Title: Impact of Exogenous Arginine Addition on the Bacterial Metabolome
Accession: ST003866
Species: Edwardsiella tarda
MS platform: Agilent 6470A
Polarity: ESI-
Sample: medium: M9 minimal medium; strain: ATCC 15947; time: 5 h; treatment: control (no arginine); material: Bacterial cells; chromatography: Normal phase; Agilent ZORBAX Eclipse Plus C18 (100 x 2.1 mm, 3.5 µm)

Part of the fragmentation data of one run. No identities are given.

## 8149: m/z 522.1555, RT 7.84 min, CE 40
Peak	mz	norm. int.
1	78.9578	100
2	112.9842	64
3	113.9882	27
4	115.9196	16
5	141.9601	22
6	152.9946	78
7	178.8832	23
8	179.8921	23
9	196.8946	26
10	219.0828	24
11	219.1090	74
12	225.1849	66
13	226.1891	57
14	249.9643	16
15	454.2307	42
16	462.1142	14
17	486.1380	22
18	522.1547	74

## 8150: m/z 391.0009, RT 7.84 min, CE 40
Peak	mz	norm. int.
1	51.9594	12
2	78.9577	17
3	116.9412	12
4	188.1511	12
5	218.9382	100
6	222.0616	13
7	223.1703	35
8	266.9859	30
9	302.9865	16
10	350.9871	17
11	356.3402	13

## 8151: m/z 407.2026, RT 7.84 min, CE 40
Peak	mz	norm. int.
1	78.9580	54
2	112.9845	37
3	152.9949	100
4	219.0414	31
5	219.0686	94
6	271.2271	70
7	339.2137	50
8	346.9921	19
9	358.1249	15
10	366.9892	18
11	386.9933	30

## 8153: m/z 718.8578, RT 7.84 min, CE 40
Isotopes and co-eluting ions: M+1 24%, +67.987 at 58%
Peak	mz	norm. int.
1	67.9652	8
2	99.9566	8
3	144.0825	8
4	146.9602	32
5	174.9552	100
6	219.1707	33
7	219.1980	32
8	242.9426	29
9	310.9310	22
10	378.9207	24

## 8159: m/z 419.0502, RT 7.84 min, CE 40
Peak	mz	norm. int.
1	50.0216	79
2	83.0928	93
3	259.7147	100

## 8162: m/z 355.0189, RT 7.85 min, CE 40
Peak	mz	norm. int.
1	56.0791	50
2	187.0962	75
3	190.9915	60
4	210.9958	46
5	231.0040	82
6	274.9921	47
7	314.9878	100
8	334.9933	97
9	337.1331	87

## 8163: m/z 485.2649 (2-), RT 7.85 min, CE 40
Peak	mz	norm. int.
1	73.6586	5
2	78.9577	100
3	96.9682	8
4	112.0265	5
5	152.9945	19
6	162.2795	5
7	227.2010	22
8	252.9882	7
9	253.2167	27
10	303.4604	7
11	340.9842	6
12	355.4968	5
13	379.3983	5
14	379.9797	5
15	415.3895	6
16	424.9890	7
17	444.9966	10
18	464.9998	6

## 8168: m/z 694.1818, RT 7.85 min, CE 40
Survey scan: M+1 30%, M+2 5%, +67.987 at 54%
Peak	mz	norm. int.
1	78.9578	14
2	112.9843	28
3	140.0101	4
4	196.0378	15
5	225.1602	4
6	225.1854	100
7	226.1904	3
8	293.1727	4
9	378.9438	4
10	422.2297	33
11	490.2176	36
12	558.2006	3

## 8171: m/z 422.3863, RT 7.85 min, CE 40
Peak	mz	norm. int.
1	78.9578	13
2	140.0107	4
3	196.0373	8
4	225.1859	100
5	226.1884	5

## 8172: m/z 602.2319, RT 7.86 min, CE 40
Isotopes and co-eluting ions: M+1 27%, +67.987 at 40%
Peak	mz	norm. int.
1	59.0126	58
2	78.9580	29
3	105.8479	13
4	119.1621	14
5	152.9945	13
6	214.0485	17
7	218.2320	19
8	218.2578	100
9	269.2126	57
10	466.2581	92
11	503.0014	13
12	534.2449	26
13	583.8721	13

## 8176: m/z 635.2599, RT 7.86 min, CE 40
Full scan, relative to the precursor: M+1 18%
Peak	mz	norm. int.
1	78.9578	100
2	91.9914	6
3	96.9685	6
4	152.9947	69
5	158.9768	7
6	171.0054	38
7	224.8222	9
8	253.2162	8
9	298.9984	7
10	407.2206	15
11	417.3837	5
12	418.9580	6
13	501.6766	6
14	635.2579	25

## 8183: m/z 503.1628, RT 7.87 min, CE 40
Peak	mz	norm. int.
1	78.9576	12
2	120.0747	9
3	137.8360	8
4	167.0102	11
5	199.1696	100
6	218.8150	68
7	218.8419	16
8	231.0267	10
9	250.7346	10
10	267.2001	15
11	267.2327	100
12	367.1884	37
13	435.1753	20
14	435.2515	48
15	482.9888	12

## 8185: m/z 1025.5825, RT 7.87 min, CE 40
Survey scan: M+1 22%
Peak	mz	norm. int.
1	78.9578	76
2	96.9683	9
3	121.0382	3
4	152.9947	100
5	196.0378	6
6	225.1846	6
7	243.8807	3
8	253.2168	5
9	267.2328	53
10	351.4319	3
11	560.2973	27
12	798.1174	3
13	993.5612	7
14	1025.5873	24

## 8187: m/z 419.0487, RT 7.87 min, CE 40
Peak	mz	norm. int.
1	53.0187	33
2	75.0546	37
3	128.8780	33
4	159.8530	36
5	218.8135	100
6	224.8125	68
7	224.8364	45
8	234.9997	40
9	254.0015	37
10	333.3065	35
11	358.9964	43
12	378.9814	50
13	380.9803	42
14	397.1266	31
15	398.9839	57

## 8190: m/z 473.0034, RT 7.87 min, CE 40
Peak	mz	norm. int.
1	77.9511	33
2	152.9944	74
3	200.8808	40
4	227.2011	100
5	328.9807	50

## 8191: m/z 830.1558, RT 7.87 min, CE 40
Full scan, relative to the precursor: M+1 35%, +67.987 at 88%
Peak	mz	norm. int.
1	78.9575	19
2	79.9643	7
3	112.9842	94
4	180.9723	13
5	196.0374	18
6	221.2296	33
7	225.1853	100
8	248.9595	25
9	274.9072	9
10	357.8990	8
11	378.9385	14
12	422.2304	27
13	446.9274	10
14	447.3076	10
15	490.2124	49
16	558.2130	10
17	580.1906	11
18	626.1862	11

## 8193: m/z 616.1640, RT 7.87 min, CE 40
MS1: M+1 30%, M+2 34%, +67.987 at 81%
Peak	mz	norm. int.
1	78.9578	24
2	102.9553	34
3	196.0368	18
4	217.8284	100
5	225.1854	94
6	422.2333	37
7	480.1882	36
8	490.2164	8

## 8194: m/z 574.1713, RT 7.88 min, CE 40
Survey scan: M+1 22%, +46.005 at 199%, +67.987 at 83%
Peak	mz	norm. int.
1	78.9578	100
2	113.9249	14
3	128.9485	9
4	140.0106	9
5	152.9947	14
6	164.9260	44
7	196.0371	63
8	217.8822	65
9	223.9631	8
10	225.1855	18
11	236.9477	11
12	279.9904	14
13	298.0025	8
14	325.9955	37
15	345.1156	30
16	355.1423	30
17	488.8771	6
18	506.1831	85

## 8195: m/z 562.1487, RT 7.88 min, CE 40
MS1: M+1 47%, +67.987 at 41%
Peak	mz	norm. int.
1	78.9578	4
2	116.9272	100

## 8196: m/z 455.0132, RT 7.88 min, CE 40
Peak	mz	norm. int.
1	78.9577	14
2	112.9841	9
3	152.9946	22
4	218.1843	72
5	225.1856	59
6	226.1887	100
7	227.1973	27
8	286.2463	26
9	290.9879	11
10	374.9845	9
11	391.4762	8

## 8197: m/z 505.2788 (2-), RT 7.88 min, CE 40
Peak	mz	norm. int.
1	78.9578	100
2	152.9944	62
3	164.9265	30
4	196.0374	51
5	208.3868	13
6	219.4977	54
7	219.5235	31
8	225.1866	19
9	253.2168	91
10	253.9085	14
11	267.2332	98
12	269.2123	23
13	327.9866	15
14	340.9843	26
15	345.1160	25
16	464.9985	16
17	484.9935	16
18	505.2816	46

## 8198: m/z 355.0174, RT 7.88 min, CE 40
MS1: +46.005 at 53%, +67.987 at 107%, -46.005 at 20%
Peak	mz	norm. int.
1	50.9372	27
2	76.1117	30
3	125.0957	75
4	187.0968	100
5	190.9918	42
6	192.9195	32
7	210.9985	52
8	224.8098	46
9	231.0044	36
10	314.9857	48
11	334.9944	58

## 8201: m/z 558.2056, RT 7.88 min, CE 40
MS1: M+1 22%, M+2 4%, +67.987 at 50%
Peak	mz	norm. int.
1	78.9577	13
2	112.9844	4
3	140.0104	5
4	196.0371	11
5	225.1855	100
6	422.2310	65
7	490.2171	18

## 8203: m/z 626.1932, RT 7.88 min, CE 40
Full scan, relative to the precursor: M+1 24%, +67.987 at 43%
Peak	mz	norm. int.
1	78.9577	16
2	112.9843	15
3	140.0108	4
4	196.0373	15
5	225.1854	100
6	422.2310	62
7	490.2181	22

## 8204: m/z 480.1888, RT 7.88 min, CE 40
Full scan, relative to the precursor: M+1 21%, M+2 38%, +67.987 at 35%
Peak	mz	norm. int.
1	78.9578	21
2	140.0106	6
3	152.9948	13
4	196.0372	10
5	218.7826	3
6	218.8045	4
7	225.1855	100
8	379.1891	5
9	422.2310	49
10	480.1882	30

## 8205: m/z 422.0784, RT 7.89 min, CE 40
Peak	mz	norm. int.
1	78.9578	13
2	140.0106	4
3	196.0372	9
4	225.1857	100

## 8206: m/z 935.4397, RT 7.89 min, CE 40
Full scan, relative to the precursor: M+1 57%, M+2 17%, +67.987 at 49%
Peak	mz	norm. int.
1	78.9578	16
2	140.0102	5
3	196.0375	11
4	225.1853	100
5	422.2308	66
6	423.2348	3
7	490.2205	8
8	867.4507	8

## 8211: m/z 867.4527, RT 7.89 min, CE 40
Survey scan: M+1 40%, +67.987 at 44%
Peak	mz	norm. int.
1	78.9578	16
2	140.0105	4
3	196.0370	10
4	225.1855	100
5	226.1882	3
6	422.2309	78
7	867.4551	5

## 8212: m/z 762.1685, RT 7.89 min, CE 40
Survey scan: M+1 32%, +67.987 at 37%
Peak	mz	norm. int.
1	78.9578	17
2	112.9844	52
3	152.9946	4
4	180.9718	6
5	196.0370	15
6	225.1852	100
7	248.9601	8
8	264.0259	6
9	293.1716	3
10	301.9711	3
11	378.9375	4
12	380.9254	4
13	422.2295	30
14	424.4428	5
15	490.2187	35
16	558.1954	5
17	694.2568	5
18	694.4025	6

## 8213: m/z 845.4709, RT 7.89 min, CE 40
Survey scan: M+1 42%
Peak	mz	norm. int.
1	78.9578	15
2	140.0106	4
3	196.0371	9
4	217.9370	5
5	225.1854	100
6	422.2308	90
7	423.2314	4

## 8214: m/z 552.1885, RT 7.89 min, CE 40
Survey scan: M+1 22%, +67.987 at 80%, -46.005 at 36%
Peak	mz	norm. int.
1	78.9578	100
2	136.9307	11
3	140.0103	6
4	152.9949	22
5	164.9254	38
6	196.0369	52
7	217.8932	14
8	217.9312	24
9	218.7821	8
10	218.8016	17
11	218.8232	12
12	223.9635	6
13	225.1846	12
14	279.9896	9
15	298.0003	45
16	345.1145	30
17	484.2313	9
18	506.1820	86

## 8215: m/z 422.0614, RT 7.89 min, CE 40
Peak	mz	norm. int.
1	78.9578	13
2	140.0106	4
3	196.0371	9
4	225.1856	100

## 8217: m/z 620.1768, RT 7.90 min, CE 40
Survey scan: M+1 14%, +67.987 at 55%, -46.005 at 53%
Peak	mz	norm. int.
1	78.9577	100
2	82.8977	11
3	115.9193	47
4	116.9272	12
5	130.9425	27
6	136.9300	15
7	152.9945	15
8	164.9256	34
9	196.0372	52
10	223.9622	13
11	267.2330	13
12	325.9962	25
13	345.1158	27
14	355.1447	18
15	405.0262	12
16	506.1818	88
17	574.1729	26

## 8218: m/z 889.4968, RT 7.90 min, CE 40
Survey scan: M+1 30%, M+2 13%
Peak	mz	norm. int.
1	78.9579	38
2	140.0106	10
3	175.0243	5
4	180.9740	5
5	196.0370	21
6	214.0472	10
7	217.9297	8
8	217.9552	54
9	225.1857	43
10	269.2120	46
11	422.2296	28
12	466.2568	100
13	467.2652	7
14	567.9240	5
15	635.3089	6

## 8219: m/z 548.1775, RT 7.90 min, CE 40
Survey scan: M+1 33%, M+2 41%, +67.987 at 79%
Peak	mz	norm. int.
1	62.9538	4
2	78.9577	16
3	102.9555	16
4	133.8586	5
5	134.8846	5
6	140.0105	7
7	152.9955	7
8	188.7741	5
9	196.0367	13
10	217.8096	9
11	217.8350	56
12	225.1856	100
13	355.0024	5
14	422.2318	30
15	480.1911	53

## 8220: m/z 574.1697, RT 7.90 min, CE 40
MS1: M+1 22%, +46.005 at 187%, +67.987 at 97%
Peak	mz	norm. int.
1	78.9577	100
2	113.9253	12
3	122.0002	7
4	128.9487	8
5	140.0100	15
6	140.1338	6
7	152.9945	7
8	164.9263	42
9	196.0375	76
10	217.8006	17
11	217.8419	20
12	224.8194	8
13	225.1856	23
14	298.0006	11
15	325.9953	40
16	345.1149	28
17	355.1457	27
18	506.1833	96

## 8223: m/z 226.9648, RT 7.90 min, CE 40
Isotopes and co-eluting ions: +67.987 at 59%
Peak	mz	norm. int.
1	78.0587	6
2	86.9926	6
3	92.9946	11
4	102.9873	12
5	114.9878	17
6	128.9939	6
7	130.9824	75
8	142.9912	14
9	158.9776	100
10	159.0068	9
11	162.9979	12
12	178.9926	10
13	186.9994	6
14	206.9865	7
15	207.0063	6
16	217.8241	62

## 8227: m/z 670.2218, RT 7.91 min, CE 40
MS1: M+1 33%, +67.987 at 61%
Peak	mz	norm. int.
1	59.0127	67
2	78.9577	40
3	112.9844	23
4	140.0116	11
5	196.0374	33
6	269.2112	57
7	272.7738	10
8	278.0365	9
9	466.2569	100
10	534.2449	24
11	556.7916	12
12	638.1212	12

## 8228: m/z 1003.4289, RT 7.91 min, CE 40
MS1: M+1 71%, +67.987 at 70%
Peak	mz	norm. int.
1	78.9578	17
2	140.0107	4
3	196.0370	12
4	225.1603	4
5	225.1854	100
6	422.2309	53
7	423.2369	3
8	490.2173	19
9	867.4546	8

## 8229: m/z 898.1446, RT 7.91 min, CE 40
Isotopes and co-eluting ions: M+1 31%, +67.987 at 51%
Peak	mz	norm. int.
1	75.0885	9
2	78.9578	25
3	112.9844	73
4	152.9955	10
5	196.0370	11
6	218.1725	86
7	225.1857	100
8	248.9603	23
9	316.9488	12
10	422.2316	26
11	427.1844	9
12	490.2213	28
13	533.6132	8
14	594.5230	10
15	626.1995	10
16	857.2789	10

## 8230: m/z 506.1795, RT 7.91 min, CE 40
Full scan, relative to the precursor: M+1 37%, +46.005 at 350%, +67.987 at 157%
Peak	mz	norm. int.
1	78.9578	100
2	122.0001	7
3	136.9312	6
4	140.0111	8
5	152.9953	12
6	164.9263	18
7	196.0372	33
8	218.8074	7
9	218.8334	20
10	225.1858	13
11	253.2171	7
12	267.2332	12
13	279.9931	5
14	298.0017	7
15	345.1146	23
16	422.2332	7
17	460.1769	6
18	506.1837	68

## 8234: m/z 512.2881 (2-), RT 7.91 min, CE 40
Peak	mz	norm. int.
1	78.9576	22
2	152.9946	38
3	161.8688	4
4	196.0368	20
5	218.1053	7
6	218.1523	10
7	218.4233	10
8	218.4466	21
9	218.4683	4
10	253.2175	5
11	264.0240	4
12	267.2327	100
13	268.2350	9
14	324.6175	4
15	444.2155	5
16	512.2881	45
17	603.3444	5
18	757.3495	11

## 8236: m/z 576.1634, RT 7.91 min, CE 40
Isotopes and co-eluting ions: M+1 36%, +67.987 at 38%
Peak	mz	norm. int.
1	78.9578	9
2	100.9323	29
3	115.9194	100
4	116.9276	5
5	130.9429	75
6	152.9939	5
7	219.0400	25
8	225.1856	4
9	236.9461	4
10	244.7973	3
11	279.9680	5
12	422.2314	4
13	491.5753	3

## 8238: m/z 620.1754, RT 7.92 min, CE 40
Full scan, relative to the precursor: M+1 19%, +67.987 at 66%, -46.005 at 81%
Peak	mz	norm. int.
1	78.9578	63
2	100.9325	16
3	115.9192	46
4	116.9270	12
5	130.9428	42
6	146.9594	12
7	164.9263	24
8	196.0369	37
9	217.7621	100
10	267.2322	18
11	267.8022	11
12	268.2381	12
13	279.9915	12
14	325.9969	16
15	345.1139	31
16	355.1418	12
17	506.1849	58
18	574.1731	20

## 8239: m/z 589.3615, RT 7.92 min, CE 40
Peak	mz	norm. int.
1	78.9578	10
2	112.9842	79
3	152.9948	6
4	180.9722	13
5	217.8645	29
6	248.9598	38
7	267.2326	100
8	267.2650	5
9	268.2364	4
10	316.9470	20
11	589.3636	30

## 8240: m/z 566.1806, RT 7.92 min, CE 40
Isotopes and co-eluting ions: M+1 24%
Peak	mz	norm. int.
1	59.0128	12
2	78.9577	100
3	99.9241	12
4	115.9191	17
5	116.9276	9
6	152.9945	71
7	178.8832	11
8	179.8917	19
9	180.8987	10
10	195.8025	10
11	196.8946	21
12	284.9760	15
13	291.2027	9
14	345.1154	11
15	447.7625	11
16	520.1738	9
17	530.1619	13
18	566.1813	66

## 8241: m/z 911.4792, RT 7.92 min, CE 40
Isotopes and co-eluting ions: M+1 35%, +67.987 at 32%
Peak	mz	norm. int.
1	78.9578	47
2	140.0109	11
3	156.9292	4
4	174.1887	5
5	196.0368	25
6	211.8511	4
7	214.0485	13
8	218.9637	35
9	225.1853	100
10	232.7354	5
11	269.2115	40
12	291.1377	5
13	376.2709	5
14	404.3863	5
15	422.2306	69
16	466.2561	77
17	695.3533	4
18	911.4831	9

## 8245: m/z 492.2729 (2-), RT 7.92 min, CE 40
Peak	mz	norm. int.
1	78.9577	23
2	140.0108	4
3	152.9950	22
4	196.0374	12
5	198.0426	5
6	222.9048	10
7	225.1852	63
8	225.2088	6
9	226.1890	43
10	227.1910	55
11	267.2324	21
12	268.2354	4
13	422.2306	12
14	423.2369	7
15	424.2369	100
16	502.4805	3
17	676.8487	3

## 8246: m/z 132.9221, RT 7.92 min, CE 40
Peak	mz	norm. int.
1	100.9322	6
2	115.9195	100
3	116.9194	11
4	117.9173	7
5	132.9221	12

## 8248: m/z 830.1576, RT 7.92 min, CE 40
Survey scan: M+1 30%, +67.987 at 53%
Peak	mz	norm. int.
1	66.0840	8
2	78.9576	17
3	112.9844	76
4	120.9870	8
5	180.9716	15
6	196.0372	14
7	225.1852	100
8	248.9600	18
9	317.8195	11
10	350.0763	9
11	422.2317	30
12	434.1499	10
13	490.2183	39
14	600.9896	10
15	668.0021	9
16	695.4778	14

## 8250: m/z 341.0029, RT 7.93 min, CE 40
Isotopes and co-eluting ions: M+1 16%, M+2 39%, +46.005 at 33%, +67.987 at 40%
Peak	mz	norm. int.
1	50.0392	30
2	78.9243	28
3	170.1145	32
4	197.8416	30
5	216.9892	100
6	236.9955	99
7	250.1754	29
8	272.2308	32
9	300.9897	66
10	320.9918	38

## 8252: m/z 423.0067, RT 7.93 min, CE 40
Peak	mz	norm. int.
1	78.9578	14
2	140.0107	5
3	196.0372	9
4	225.1859	100
5	226.1887	24

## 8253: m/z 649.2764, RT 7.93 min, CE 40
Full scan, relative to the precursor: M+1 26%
Peak	mz	norm. int.
1	78.9578	100
2	87.9140	8
3	96.9689	8
4	112.9843	14
5	152.9948	72
6	164.1011	8
7	171.0057	31
8	224.8203	17
9	227.2022	11
10	235.8858	9
11	338.4008	9
12	421.2365	14
13	443.7394	9
14	649.2787	27

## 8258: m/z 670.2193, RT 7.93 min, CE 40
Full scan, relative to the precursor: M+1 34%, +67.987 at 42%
Peak	mz	norm. int.
1	59.0126	67
2	78.9578	35
3	95.9771	7
4	112.9841	24
5	140.0107	11
6	196.0376	31
7	202.7963	7
8	214.0469	12
9	267.2315	10
10	269.2115	44
11	278.0411	9
12	347.0923	7
13	360.7953	7
14	415.4709	7
15	466.2566	100
16	534.2476	28

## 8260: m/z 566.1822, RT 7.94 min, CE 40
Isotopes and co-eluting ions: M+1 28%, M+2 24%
Peak	mz	norm. int.
1	78.9577	100
2	99.9251	12
3	104.1172	10
4	115.9190	14
5	141.9586	16
6	152.9950	69
7	158.9767	12
8	166.1816	9
9	179.8900	18
10	196.8933	22
11	354.9730	10
12	418.9655	12
13	566.1851	63

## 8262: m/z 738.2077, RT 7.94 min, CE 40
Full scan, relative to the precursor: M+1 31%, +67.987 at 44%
Peak	mz	norm. int.
1	59.0126	84
2	78.9576	53
3	112.9846	100
4	196.0376	61
5	264.0248	42
6	269.2122	77
7	329.2157	32
8	332.3098	31
9	365.1911	29
10	466.2601	77
11	534.2494	79
12	688.8403	30

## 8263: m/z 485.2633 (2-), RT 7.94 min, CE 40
Peak	mz	norm. int.
1	78.9577	100
2	88.3243	9
3	134.4247	9
4	150.2584	8
5	152.9946	34
6	169.1389	8
7	205.8250	8
8	220.8607	18
9	220.8854	23
10	227.2014	46
11	253.2181	58
12	296.1455	9
13	406.8060	9
14	464.9902	14

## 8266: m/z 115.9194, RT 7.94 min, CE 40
Peak	mz	norm. int.
1	99.9245	32
2	100.9249	1
3	115.9197	100

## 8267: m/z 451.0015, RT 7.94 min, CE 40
Peak	mz	norm. int.
1	78.9578	28
2	110.9754	8
3	110.9841	19
4	134.0747	6
5	152.9948	10
6	167.0102	17
7	220.1709	35
8	225.1854	23
9	226.1886	10
10	253.2172	41
11	254.2195	10
12	282.2539	9
13	283.2279	41
14	283.2645	100

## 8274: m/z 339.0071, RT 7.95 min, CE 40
Peak	mz	norm. int.
1	96.9589	35
2	130.8877	9
3	170.9773	13
4	171.1021	10
5	188.9315	8
6	271.2278	100
7	278.9869	22
8	298.9932	10
9	318.9850	13

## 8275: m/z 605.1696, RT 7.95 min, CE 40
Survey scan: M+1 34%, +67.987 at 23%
Peak	mz	norm. int.
1	78.9577	100
2	81.0155	11
3	112.9847	20
4	152.9948	24
5	224.7971	17
6	224.8198	22
7	307.9968	57
8	311.2964	12
9	351.9916	22

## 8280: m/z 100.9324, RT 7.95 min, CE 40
Peak	mz	norm. int.
1	57.0331	1
2	85.9996	4
3	100.9322	100

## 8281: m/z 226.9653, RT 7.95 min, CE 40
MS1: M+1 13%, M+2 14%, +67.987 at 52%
Peak	mz	norm. int.
1	70.9974	7
2	86.9923	10
3	92.9944	10
4	102.9873	12
5	114.9873	20
6	130.9824	82
7	138.9126	4
8	142.9915	13
9	158.9776	100
10	159.9781	6
11	162.9973	11
12	178.9913	8
13	206.9864	6
14	217.7770	22
15	217.8040	23

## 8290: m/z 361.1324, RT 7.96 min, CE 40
Peak	mz	norm. int.
1	99.0046	3
2	157.0121	4
3	219.0167	4
4	252.9911	5
5	277.0393	8
6	293.1801	5
7	300.9897	6
8	320.9969	7
9	340.9849	8
10	345.1026	6
11	361.1316	100

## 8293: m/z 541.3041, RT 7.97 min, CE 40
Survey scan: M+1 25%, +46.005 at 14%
Peak	mz	norm. int.
1	78.9577	14
2	152.9951	16
3	200.8799	8
4	218.8333	27
5	218.8589	18
6	225.1853	100
7	228.2771	5
8	513.2806	8
9	524.1238	7
10	541.3038	33

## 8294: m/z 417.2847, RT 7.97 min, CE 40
Peak	mz	norm. int.
1	54.0007	14
2	72.0663	15
3	218.9438	37
4	218.9705	100
5	220.2463	18
6	233.2633	16
7	248.9960	22
8	269.0011	14
9	272.9980	26
10	376.9938	17
11	397.0010	23

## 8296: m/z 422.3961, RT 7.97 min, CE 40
Peak	mz	norm. int.
1	78.9578	14
2	140.0107	4
3	196.0373	10
4	225.1857	100
5	226.1886	5

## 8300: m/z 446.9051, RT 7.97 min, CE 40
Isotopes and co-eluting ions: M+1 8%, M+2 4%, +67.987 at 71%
Peak	mz	norm. int.
1	78.9578	7
2	118.9650	5
3	146.9601	50
4	152.9942	17
5	174.9551	100
6	242.9427	47
7	249.1525	4
8	310.9310	4
9	379.1119	4
10	379.1884	5

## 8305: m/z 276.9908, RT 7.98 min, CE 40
Peak	mz	norm. int.
1	89.0136	15
2	96.9585	15
3	192.9886	83
4	205.1579	14
5	209.0035	28
6	216.9886	20
7	220.1453	20
8	228.9889	16
9	229.1579	18
10	233.1547	100
11	234.1566	27
12	236.9960	18
13	256.9815	36
14	270.2385	15
15	276.9906	73

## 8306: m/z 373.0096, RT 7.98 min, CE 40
Peak	mz	norm. int.
1	61.0634	32
2	63.9613	45
3	90.0169	29
4	102.9938	27
5	146.9601	80
6	174.9552	100
7	228.9894	88
8	248.9963	50
9	266.9863	49
10	292.9827	28
11	304.9142	53
12	305.1820	40
13	312.9940	45
14	332.9962	32
15	341.3605	34
16	342.1268	30
17	352.9839	43

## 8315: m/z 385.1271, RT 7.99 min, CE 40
Peak	mz	norm. int.
1	79.9563	5
2	112.9844	100
3	180.9722	13
4	248.9601	13
5	249.1526	21
6	317.1389	5

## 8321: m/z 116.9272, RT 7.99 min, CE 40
Peak	mz	norm. int.
1	99.9246	18
2	100.9247	3
3	116.9277	100

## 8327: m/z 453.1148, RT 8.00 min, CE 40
Peak	mz	norm. int.
1	78.9577	9
2	79.9561	7
3	112.9843	100
4	152.9946	17
5	180.9720	17
6	219.8200	6
7	225.1854	73
8	248.9598	33
9	249.1526	32
10	285.2438	9
11	317.1401	10

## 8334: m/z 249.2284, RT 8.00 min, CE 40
Peak	mz	norm. int.
1	79.9563	100
2	80.9639	3
3	112.9844	19
